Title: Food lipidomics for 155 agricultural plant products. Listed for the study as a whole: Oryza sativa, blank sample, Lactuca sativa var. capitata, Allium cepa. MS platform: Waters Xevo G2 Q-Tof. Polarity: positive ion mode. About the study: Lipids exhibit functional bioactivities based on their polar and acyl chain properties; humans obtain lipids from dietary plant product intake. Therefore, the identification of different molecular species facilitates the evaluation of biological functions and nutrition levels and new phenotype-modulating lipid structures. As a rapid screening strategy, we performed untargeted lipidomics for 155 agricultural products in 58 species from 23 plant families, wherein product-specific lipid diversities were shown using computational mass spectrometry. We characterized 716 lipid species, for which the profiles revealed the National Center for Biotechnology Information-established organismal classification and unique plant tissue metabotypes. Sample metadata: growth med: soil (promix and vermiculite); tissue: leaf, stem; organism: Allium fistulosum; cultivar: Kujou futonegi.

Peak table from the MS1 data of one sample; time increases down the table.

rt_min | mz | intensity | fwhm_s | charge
10.88 | 758.5746 | 3.1e2 | 1 | -
10.88 | 957.9396 | 2.7e2 | 3 | -
10.88 | 1045.7739 | 5.0e2 | 2 | -
10.88 | 1044.7767 | 3.6e2 | 2 | -
10.89 | 995.9458 | 4.3e2 | 2 | -
10.89 | 279.1630 | 3.9e2 | 2 | -
10.89 | 338.3349 | 3.0e2 | 4 | -
10.89 | 392.2839 | 4.6e2 | 3 | 1
10.89 | 957.8915 | 3.6e2 | 4 | -
10.89 | 1043.7676 | 3.6e2 | 5 | -
10.89 | 907.5083 | 2.8e2 | 5 | -
10.89 | 981.8856 | 2.6e2 | 1 | -
10.90 | 694.7359 | 1.3e3 | 4 | 1
10.90 | 690.5043 | 8.1e2 | 2 | -
10.90 | 688.4938 | 6.0e2 | 2 | -
10.90 | 873.5694 | 5.8e2 | 2 | -
10.90 | 996.9296 | 5.7e2 | 2 | -
10.90 | 1247.0668 | 2.7e2 | 2 | -
10.91 | 1045.7622 | 6.2e2 | 1 | -
10.91 | 167.0354 | 4.8e2 | 7 | -
10.91 | 904.8828 | 1.1e3 | 4 | 1
10.91 | 894.5560 | 4.7e2 | 2 | -
10.91 | 714.5089 | 4.1e2 | 2 | -
10.91 | 916.8717 | 3.8e2 | 2 | 1
10.92 | 914.8746 | 7.9e2 | 3 | -
10.92 | 995.9255 | 7.7e2 | 4 | -
10.92 | 981.9088 | 4.9e2 | 3 | -
10.92 | 129.1038 | 4.1e2 | 4 | -
10.92 | 759.5573 | 3.3e2 | 3 | -
10.92 | 677.7144 | 3.1e2 | 3 | 1
10.92 | 199.1674 | 2.9e2 | 3 | -
10.92 | 980.9192 | 5.3e2 | 5 | -
10.92 | 872.6015 | 4.3e2 | 2 | -
10.92 | 171.1515 | 4.2e2 | 2 | -
10.92 | 118.0868 | 3.6e2 | 5 | -
10.92 | 864.8479 | 3.6e2 | 2 | -
10.92 | 1046.7726 | 3.4e2 | 6 | -
10.92 | 982.8977 | 2.6e2 | 4 | -
10.93 | 714.4917 | 4.4e2 | 2 | -
10.93 | 996.9145 | 4.3e2 | 3 | -
10.93 | 1248.0582 | 6.1e2 | 1 | -
10.93 | 575.5045 | 4.6e2 | 2 | -
10.93 | 858.7999 | 4.2e2 | 3 | -
10.93 | 715.5227 | 2.7e2 | 2 | -
10.93 | 241.2041 | 4.2e2 | 3 | -
10.93 | 1247.0945 | 3.8e2 | 4 | -
10.94 | 157.1371 | 4.2e2 | 1 | -
10.94 | 782.5608 | 3.1e2 | 2 | -
10.95 | 914.8579 | 6.6e2 | 2 | -
10.95 | 139.1202 | 5.0e2 | 1 | -
10.95 | 169.1345 | 2.9e2 | 2 | -
10.95 | 893.5370 | 6.2e2 | 5 | -
10.95 | 118.0839 | 3.2e2 | 2 | -
10.96 | 338.3360 | 5.7e2 | 2 | -
10.96 | 691.5103 | 4.3e2 | 2 | -
10.96 | 207.1564 | 3.9e2 | 3 | -
10.96 | 695.7528 | 3.6e2 | 3 | -
10.96 | 905.9087 | 3.5e2 | 2 | -
10.96 | 865.8577 | 3.1e2 | 3 | -
10.96 | 871.5644 | 9.2e2 | 3 | -
10.97 | 694.7556 | 4.6e2 | 2 | -
10.97 | 338.3464 | 3.5e2 | 1 | -
10.97 | 427.3817 | 3.1e2 | 3 | -
10.97 | 147.9319 | 1.2e3 | 7 | -
10.97 | 915.8543 | 3.8e2 | 4 | -
10.97 | 111.0926 | 2.9e2 | 2 | -
10.98 | 954.8779 | 1.1e3 | 1 | -
10.98 | 1248.0591 | 3.9e2 | 1 | -
10.98 | 171.1480 | 4.9e2 | 4 | -
10.98 | 782.5886 | 3.8e2 | 2 | -
10.99 | 129.1023 | 4.7e2 | 2 | -
10.99 | 536.4346 | 4.6e2 | 5 | -
10.99 | 167.0322 | 4.6e2 | 2 | -
10.99 | 118.0910 | 3.1e2 | 3 | -
10.99 | 688.4877 | 5.9e2 | 7 | -
10.99 | 894.5496 | 3.4e2 | 2 | -
10.99 | 427.3651 | 3.2e2 | 2 | -
11.00 | 279.1620 | 3.9e2 | 2 | -
11.00 | 758.5838 | 3.4e2 | 2 | -
11.00 | 981.9222 | 3.2e2 | 2 | -
11.01 | 169.1313 | 3.6e2 | 2 | -
11.01 | 780.5519 | 2.7e2 | 2 | -
11.01 | 892.5266 | 2.7e2 | 3 | -
11.01 | 167.0381 | 3.2e2 | 6 | -
11.01 | 714.5237 | 2.6e2 | 2 | -
11.02 | 125.1056 | 3.9e2 | 1 | -
11.02 | 954.9086 | 3.0e2 | 2 | -
11.02 | 130.0518 | 2.8e2 | 2 | -
11.02 | 873.5704 | 2.8e2 | 4 | -
11.02 | 199.1719 | 4.0e2 | 2 | -
11.03 | 241.2000 | 4.5e2 | 2 | -
11.03 | 392.2874 | 4.2e2 | 3 | -
11.03 | 715.5073 | 3.2e2 | 3 | -
11.04 | 338.3364 | 7.8e2 | 2 | -
11.04 | 995.9191 | 3.2e2 | 2 | 1
11.04 | 207.1590 | 3.8e2 | 2 | -
11.04 | 894.5306 | 3.6e2 | 2 | -
11.04 | 673.4746 | 2.6e2 | 3 | -
11.05 | 111.0919 | 4.1e2 | 2 | -
11.05 | 940.9104 | 3.9e2 | 1 | -
11.05 | 207.1543 | 2.8e2 | 3 | -
11.05 | 852.8539 | 5.2e2 | 2 | -
11.05 | 690.5116 | 5.2e2 | 3 | 1
11.06 | 188.9599 | 7.9e2 | 7 | -
11.06 | 167.0347 | 6.2e2 | 4 | -
11.06 | 1066.9952 | 3.1e2 | 2 | -
11.06 | 149.9260 | 5.4e2 | 2 | -
11.06 | 758.5620 | 5.1e2 | 4 | 1
11.06 | 1068.0390 | 4.6e2 | 3 | -
11.06 | 1040.9450 | 3.8e2 | 2 | 1
11.06 | 371.3187 | 2.9e2 | 3 | -
11.06 | 940.8974 | 4.1e2 | 2 | -
11.06 | 1248.0553 | 2.6e2 | 1 | -
11.07 | 241.2027 | 5.3e2 | 5 | -
11.07 | 871.5705 | 1.0e3 | 3 | -
11.07 | 190.9591 | 8.3e2 | 8 | -
11.08 | 170.1298 | 1.2e3 | 24 | -
11.08 | 149.9346 | 6.8e2 | 3 | -
11.08 | 1035.9460 | 4.9e2 | 2 | -
11.08 | 996.9363 | 4.1e2 | 2 | -
11.08 | 852.8324 | 3.4e2 | 2 | -
11.08 | 1036.9534 | 5.9e2 | 1 | -
11.08 | 1067.0245 | 5.8e2 | 3 | -
11.08 | 338.3388 | 4.4e2 | 3 | -
11.08 | 758.5883 | 2.7e2 | 2 | -
11.09 | 997.9552 | 3.9e2 | 2 | -
11.09 | 995.9429 | 1.6e3 | 2 | -
11.09 | 169.1345 | 2.9e2 | 3 | -
11.09 | 782.5697 | 3.4e2 | 2 | -
11.09 | 171.1403 | 2.6e2 | 1 | -
11.10 | 871.5836 | 1.0e3 | 1 | -
11.10 | 714.5067 | 5.0e2 | 8 | -
11.10 | 691.4974 | 4.9e2 | 1 | -
11.10 | 997.9092 | 3.7e2 | 1 | -
11.10 | 1085.8168 | 3.4e2 | 3 | -
11.10 | 1035.9587 | 5.5e2 | 2 | -
11.10 | 690.5035 | 5.1e2 | 3 | -
11.10 | 1037.0013 | 3.3e2 | 2 | -
11.11 | 149.9308 | 1.1e3 | 4 | -
11.11 | 1068.0616 | 7.0e2 | 1 | -
11.11 | 782.5495 | 3.1e2 | 5 | -
11.12 | 1083.8038 | 4.0e2 | 4 | -
11.12 | 149.0232 | 1.2e3 | 3 | -
11.12 | 758.5762 | 4.2e2 | 3 | -
11.13 | 996.9336 | 6.4e2 | 3 | -
11.13 | 338.3420 | 4.0e2 | 2 | -
11.13 | 892.5522 | 2.7e2 | 2 | -
11.13 | 1036.9523 | 3.9e2 | 1 | 1
11.13 | 1037.9451 | 3.0e2 | 2 | -
11.14 | 392.3029 | 3.3e2 | 2 | -
11.14 | 129.1003 | 3.0e2 | 5 | -
11.14 | 171.1431 | 3.0e2 | 2 | -
11.14 | 167.0316 | 2.7e2 | 4 | -
11.14 | 190.9637 | 3.4e2 | 3 | -
11.15 | 690.5022 | 5.1e2 | 2 | -
11.15 | 190.9521 | 4.1e2 | 6 | -
11.15 | 171.1475 | 3.0e2 | 4 | -
11.16 | 872.5404 | 2.8e2 | 2 | -
11.17 | 995.9273 | 9.4e2 | 4 | -
11.17 | 111.0918 | 5.5e2 | 3 | -
11.17 | 954.9021 | 6.6e2 | 2 | -
11.17 | 118.0875 | 3.8e2 | 9 | -
11.17 | 893.5548 | 2.8e2 | 2 | -
11.17 | 1069.0236 | 2.7e2 | 3 | -
11.18 | 690.5207 | 5.5e2 | 2 | -
11.18 | 207.1600 | 3.9e2 | 1 | -
11.18 | 758.5410 | 9.5e2 | 3 | -
11.19 | 188.9590 | 9.4e2 | 2 | -
11.19 | 130.0537 | 2.9e2 | 3 | -
11.20 | 1086.0140 | 7.1e2 | 1 | -
11.20 | 955.9031 | 6.3e2 | 7 | -
11.20 | 392.2891 | 5.0e2 | 9 | -
11.20 | 338.3490 | 3.4e2 | 2 | -
11.20 | 956.8906 | 4.6e2 | 2 | -
11.20 | 537.4246 | 4.0e2 | 2 | -
11.20 | 279.1562 | 3.6e2 | 3 | -
11.20 | 902.8805 | 3.7e2 | 2 | -
11.21 | 167.0353 | 4.7e2 | 5 | -
11.21 | 1068.0146 | 4.1e2 | 1 | -
11.21 | 241.1961 | 4.0e2 | 3 | -
11.21 | 170.1327 | 9.2e2 | 3 | -
11.21 | 893.5407 | 7.0e2 | 2 | -
11.21 | 129.1045 | 4.6e2 | 7 | -
11.22 | 871.5825 | 9.8e2 | 5 | -
11.22 | 688.4939 | 4.3e2 | 6 | -
11.22 | 994.9119 | 3.8e2 | 1 | -
11.23 | 1086.0017 | 7.5e2 | 3 | -
11.23 | 872.5712 | 6.9e2 | 8 | -
11.23 | 761.7596 | 3.7e2 | 2 | -
11.23 | 636.6340 | 3.6e2 | 3 | -
11.23 | 199.1675 | 3.2e2 | 2 | -
11.23 | 1007.9147 | 6.0e2 | 2 | -
11.23 | 897.8327 | 4.6e2 | 4 | 1
11.23 | 111.0931 | 4.4e2 | 3 | -
11.23 | 1007.8902 | 8.7e2 | 3 | -
11.23 | 691.5144 | 2.8e2 | 4 | -
11.23 | 964.9126 | 2.7e2 | 2 | -
11.24 | 1085.0114 | 9.5e2 | 4 | -
11.24 | 715.5027 | 2.7e2 | 4 | -
11.24 | 241.2014 | 4.1e2 | 2 | -
11.24 | 1095.7554 | 3.7e2 | 2 | -
11.25 | 1006.8764 | 1.2e3 | 2 | -
11.25 | 714.5090 | 6.2e2 | 10 | -
11.25 | 619.6250 | 5.8e2 | 1 | -
11.25 | 903.8760 | 4.3e2 | 2 | -
11.25 | 536.4451 | 3.3e2 | 2 | -
11.25 | 896.8875 | 2.6e2 | 2 | -
11.25 | 149.9326 | 9.5e2 | 8 | -
11.25 | 954.9168 | 6.6e2 | 5 | -
11.26 | 636.6503 | 4.7e2 | 3 | -
11.26 | 1006.9123 | 1.2e3 | 4 | -
11.26 | 933.9104 | 9.8e2 | 4 | -
11.26 | 619.6177 | 4.6e2 | 3 | -
11.26 | 762.7678 | 4.0e2 | 3 | -
11.26 | 713.4783 | 2.9e2 | 2 | -
11.26 | 716.5262 | 2.6e2 | 2 | -
11.27 | 934.9327 | 6.8e2 | 5 | -
11.27 | 918.9056 | 3.8e2 | 2 | -
11.27 | 981.7633 | 3.2e2 | 2 | -
11.27 | 427.3708 | 3.4e2 | 2 | -
11.27 | 1047.9400 | 3.2e2 | 4 | -
11.27 | 920.9139 | 2.7e2 | 3 | -
11.27 | 871.5652 | 1.2e3 | 5 | -
11.27 | 893.5495 | 4.5e2 | 2 | -
11.27 | 1084.9698 | 4.4e2 | 2 | -
11.27 | 1008.8967 | 3.9e2 | 1 | -
11.27 | 761.7807 | 3.8e2 | 2 | -
11.27 | 780.5277 | 3.4e2 | 1 | -
11.27 | 1068.0037 | 3.3e2 | 3 | -
11.27 | 715.5216 | 2.7e2 | 2 | -
11.28 | 199.1700 | 2.9e2 | 2 | -
11.28 | 894.9094 | 7.3e2 | 3 | -
11.28 | 690.4978 | 6.9e2 | 2 | -
11.28 | 688.4821 | 3.7e2 | 2 | -
11.28 | 1067.0304 | 3.4e2 | 3 | -
11.29 | 167.0318 | 3.8e2 | 4 | -
11.29 | 169.1362 | 2.7e2 | 2 | -
11.30 | 918.8942 | 5.6e2 | 4 | -
11.30 | 718.5340 | 3.6e2 | 2 | -
11.30 | 209.0847 | 2.6e2 | 2 | -
11.30 | 279.1544 | 2.6e2 | 2 | -
11.30 | 1085.9777 | 4.0e2 | 1 | -
11.30 | 241.2055 | 3.8e2 | 2 | -
11.30 | 147.9330 | 1.2e3 | 8 | -
11.30 | 1035.9629 | 3.4e2 | 4 | -
11.31 | 190.9607 | 1.0e3 | 3 | -
11.31 | 149.0269 | 9.3e2 | 4 | -
11.31 | 1007.9325 | 4.6e2 | 2 | -
11.31 | 118.0898 | 5.2e2 | 1 | -
11.31 | 892.5415 | 4.0e2 | 2 | -
11.31 | 933.9265 | 3.3e2 | 2 | -
11.31 | 960.9574 | 2.8e2 | 2 | -
11.32 | 934.9236 | 3.8e2 | 3 | -
11.33 | 241.1958 | 3.5e2 | 2 | -
11.33 | 696.4560 | 2.8e2 | 2 | -
11.33 | 190.9570 | 1.2e3 | 3 | -
11.33 | 1007.9491 | 3.4e2 | 1 | -
11.33 | 761.7716 | 3.2e2 | 2 | -
11.33 | 688.4946 | 5.7e2 | 4 | -
11.33 | 942.9220 | 4.4e2 | 5 | -
11.33 | 1034.9546 | 3.8e2 | 2 | -
11.33 | 392.2812 | 2.6e2 | 2 | -
11.34 | 188.9598 | 9.8e2 | 8 | -
11.34 | 167.0337 | 6.4e2 | 2 | -
11.34 | 1035.9480 | 4.6e2 | 3 | -
11.34 | 427.3799 | 3.4e2 | 3 | -
11.34 | 892.8661 | 1.2e3 | 1 | -
11.35 | 171.1492 | 3.2e2 | 3 | -
11.35 | 536.4254 | 4.2e2 | 4 | -
11.36 | 391.2807 | 1.5e3 | 2 | -
11.36 | 871.5745 | 1.0e3 | 8 | -
11.36 | 690.5079 | 5.7e2 | 5 | -
11.36 | 392.2896 | 5.6e2 | 3 | -
11.36 | 279.1553 | 3.4e2 | 3 | -
11.36 | 149.0240 | 1.1e3 | 14 | -
11.36 | 111.0916 | 3.3e2 | 1 | -
11.37 | 716.5298 | 6.8e2 | 2 | -
11.37 | 1197.1183 | 3.1e2 | 3 | -
11.38 | 171.1527 | 3.0e2 | 4 | -
11.38 | 872.5812 | 8.6e2 | 2 | -
11.38 | 129.1045 | 4.1e2 | 4 | -
11.38 | 759.5692 | 3.1e2 | 2 | -
11.39 | 893.5301 | 3.8e2 | 2 | 1
11.40 | 188.9589 | 8.4e2 | 16 | -
11.40 | 427.3776 | 4.5e2 | 2 | -
11.40 | 1016.9511 | 3.0e2 | 2 | -
11.40 | 782.5788 | 2.7e2 | 2 | -
11.41 | 893.5427 | 6.0e2 | 5 | -
11.41 | 1195.1108 | 4.0e2 | 5 | 1
11.41 | 758.5595 | 3.4e2 | 2 | -
11.41 | 762.7624 | 3.1e2 | 3 | -
11.41 | 712.4978 | 2.9e2 | 2 | -
11.42 | 942.9155 | 2.7e2 | 1 | -
11.42 | 872.5928 | 4.2e2 | 3 | -
11.42 | 575.4947 | 3.4e2 | 4 | -
11.43 | 190.9569 | 8.3e2 | 5 | -
11.43 | 209.0871 | 3.1e2 | 2 | -
11.43 | 413.2630 | 2.7e2 | 2 | -
11.44 | 871.5776 | 9.4e2 | 3 | -
11.44 | 392.2803 | 5.4e2 | 3 | -
11.44 | 207.1583 | 3.6e2 | 5 | -
11.45 | 690.5062 | 7.1e2 | 5 | -
11.45 | 782.5486 | 3.3e2 | 2 | -
11.45 | 892.5213 | 3.2e2 | 1 | -
11.45 | 1195.1430 | 2.9e2 | 2 | -
11.46 | 170.1325 | 9.3e2 | 6 | 1
11.47 | 129.1054 | 4.0e2 | 3 | -
11.47 | 241.2039 | 4.4e2 | 5 | -
11.48 | 118.0867 | 6.3e2 | 3 | -
11.48 | 171.1536 | 5.1e2 | 2 | -
11.48 | 982.9205 | 2.7e2 | 2 | -
11.49 | 934.9301 | 1.2e3 | 2 | -
11.49 | 449.3416 | 2.6e2 | 3 | -
11.49 | 712.4807 | 2.9e2 | 5 | -
11.49 | 690.5163 | 6.5e2 | 2 | -
11.49 | 167.0353 | 4.8e2 | 1 | -
11.49 | 125.1102 | 4.6e2 | 2 | -
11.50 | 536.4335 | 4.1e2 | 2 | -
11.50 | 983.9376 | 3.2e2 | 1 | -
11.50 | 111.0916 | 2.9e2 | 5 | -
11.51 | 714.4944 | 3.9e2 | 4 | -
11.51 | 673.4781 | 2.7e2 | 3 | -
11.51 | 895.5271 | 2.8e2 | 2 | -
11.52 | 942.8987 | 1.3e3 | 7 | 1
11.52 | 871.5635 | 1.0e3 | 3 | 1
11.52 | 974.9457 | 4.2e2 | 5 | -
11.53 | 170.1303 | 1.0e3 | 7 | -
11.53 | 167.0394 | 2.8e2 | 3 | -
11.53 | 279.1638 | 3.9e2 | 5 | -
11.53 | 783.5653 | 2.8e2 | 2 | -
11.54 | 871.5818 | 1.0e3 | 4 | -
11.54 | 688.4865 | 7.9e2 | 2 | -
11.54 | 190.9593 | 7.7e2 | 4 | -
11.54 | 689.4697 | 2.6e2 | 2 | -
11.54 | 758.5677 | 3.7e2 | 3 | -
11.54 | 130.0514 | 2.7e2 | 4 | -
11.55 | 427.3714 | 3.2e2 | 5 | -
11.55 | 984.9619 | 3.1e2 | 2 | -
11.55 | 575.5038 | 2.8e2 | 2 | -
11.56 | 893.5430 | 3.9e2 | 4 | -
11.56 | 392.2873 | 5.5e2 | 7 | -
11.56 | 722.7687 | 4.6e2 | 1 | -
11.56 | 129.1021 | 3.8e2 | 2 | -
11.57 | 934.9139 | 3.5e2 | 3 | -
11.57 | 942.8886 | 8.7e2 | 2 | -
11.57 | 167.0350 | 6.0e2 | 2 | -
11.57 | 536.4423 | 3.0e2 | 3 | 1
11.59 | 171.1502 | 4.0e2 | 4 | -
11.59 | 241.1976 | 3.8e2 | 2 | -
11.60 | 125.1076 | 2.7e2 | 2 | -
11.61 | 199.1727 | 2.8e2 | 4 | -
11.61 | 111.0947 | 4.1e2 | 2 | -
11.61 | 871.5597 | 8.8e2 | 3 | -
11.61 | 695.4566 | 3.2e2 | 3 | -
11.62 | 167.0377 | 6.6e2 | 1 | -
11.62 | 758.5756 | 5.7e2 | 2 | -
11.62 | 118.0870 | 4.7e2 | 2 | -
11.62 | 782.5678 | 3.0e2 | 2 | -
11.62 | 241.2041 | 5.5e2 | 3 | -
11.62 | 691.5155 | 2.6e2 | 3 | -
11.64 | 171.1484 | 4.5e2 | 2 | -
11.64 | 691.5015 | 3.3e2 | 5 | -
11.64 | 688.4719 | 3.1e2 | 4 | -
11.65 | 111.0912 | 4.3e2 | 2 | -
11.66 | 338.3474 | 3.2e2 | 2 | -
11.66 | 167.0373 | 3.8e2 | 2 | -
11.67 | 894.5411 | 4.2e2 | 3 | -
11.67 | 190.9586 | 8.7e2 | 11 | -
11.68 | 207.1557 | 4.6e2 | 2 | -
11.68 | 871.5687 | 1.1e3 | 10 | -
11.68 | 690.5137 | 5.7e2 | 3 | -
11.69 | 149.0243 | 9.3e2 | 10 | -
11.69 | 871.5813 | 6.7e2 | 3 | -
11.69 | 167.0290 | 4.6e2 | 2 | -
11.69 | 118.0879 | 4.5e2 | 7 | -
11.69 | 1023.9548 | 4.0e2 | 3 | -
11.70 | 129.1027 | 4.9e2 | 2 | -
11.70 | 170.1300 | 1.2e3 | 27 | -
11.70 | 714.5008 | 3.5e2 | 2 | -
11.70 | 536.4421 | 2.9e2 | 5 | -
11.70 | 241.2034 | 4.7e2 | 2 | -
11.71 | 199.1694 | 5.1e2 | 2 | -
11.71 | 167.0407 | 3.1e2 | 3 | -
11.72 | 716.5374 | 3.7e2 | 2 | -
11.72 | 872.5801 | 6.5e2 | 1 | -
11.72 | 673.4714 | 3.2e2 | 2 | -
11.73 | 690.5124 | 7.6e2 | 2 | -
11.73 | 1022.9657 | 6.5e2 | 1 | -
11.73 | 190.9634 | 5.8e2 | 3 | -
11.73 | 714.5125 | 5.8e2 | 2 | -
11.73 | 167.0351 | 5.2e2 | 3 | -
11.73 | 893.5435 | 3.8e2 | 4 | -
11.73 | 169.1353 | 3.0e2 | 2 | -
11.73 | 155.1161 | 2.9e2 | 3 | -
11.74 | 199.1747 | 4.2e2 | 1 | -
11.74 | 279.1609 | 3.2e2 | 3 | -
11.75 | 149.9321 | 9.7e2 | 7 | -
11.75 | 129.1066 | 2.7e2 | 3 | -
11.76 | 714.5005 | 4.8e2 | 2 | -
11.76 | 871.5533 | 4.7e2 | 2 | -
